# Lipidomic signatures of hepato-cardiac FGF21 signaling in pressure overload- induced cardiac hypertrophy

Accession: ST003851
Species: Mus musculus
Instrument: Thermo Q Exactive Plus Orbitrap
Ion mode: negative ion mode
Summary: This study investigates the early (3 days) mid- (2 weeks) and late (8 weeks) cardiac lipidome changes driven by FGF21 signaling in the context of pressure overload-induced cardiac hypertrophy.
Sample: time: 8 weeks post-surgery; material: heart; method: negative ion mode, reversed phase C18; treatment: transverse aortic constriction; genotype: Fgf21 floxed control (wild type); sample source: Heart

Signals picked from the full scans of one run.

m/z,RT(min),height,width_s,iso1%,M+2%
316.9484,19.05,7.3e4,4,-,-
221.0927,19.05,6.3e4,37,-,-
239.1036,19.05,6.0e4,10,-,-
158.8919,19.07,3.8e5,4,-,-
160.9727,19.09,9.1e4,14,-,-
236.9300,19.10,2.9e5,14,-,-
233.9303,19.10,1.9e5,14,-,-
230.9313,19.10,1.5e5,16,-,-
546.1223,19.10,5.9e4,12,-,-
159.9745,19.12,3.3e5,8,-,-
200.8580,19.12,2.6e5,3,-,-
234.9292,19.12,1.9e5,14,-,-
238.9320,19.12,1.1e5,16,-,-
232.9295,19.12,9.7e4,14,-,-
177.8879,19.12,9.2e4,28,-,-
160.8850,19.13,2.7e5,12,-,-
235.9305,19.13,1.0e5,17,-,-
159.9776,19.13,8.5e4,21,-,-
397.8895,19.13,8.5e4,14,-,-
368.9995,19.13,8.4e4,22,-,-
156.9798,19.14,1.3e5,18,-,-
201.8581,19.15,1.5e5,4,-,-
221.9858,19.15,6.9e4,17,-,-
159.9744,19.16,2.7e5,11,-,-
243.9528,19.16,1.8e5,33,-,-
174.8869,19.16,9.3e4,23,-,-
381.9447,19.16,7.0e4,11,-,-
220.8768,19.17,3.8e5,27,-,-
219.8780,19.17,3.5e5,13,-,-
160.8857,19.17,2.7e5,4,-,-
340.9406,19.17,1.7e5,16,-,-
356.9147,19.17,1.1e5,10,-,-
216.8789,19.19,3.2e5,9,-,-
183.8551,19.20,7.3e4,13,-,-
312.8866,19.23,7.8e4,14,-,-
176.9122,19.24,8.0e4,23,-,-
222.8402,19.25,1.0e5,20,-,-
185.9102,19.27,6.3e4,35,-,-
219.8780,19.31,3.0e5,3,-,-
158.0810,19.31,2.9e5,36,-,-
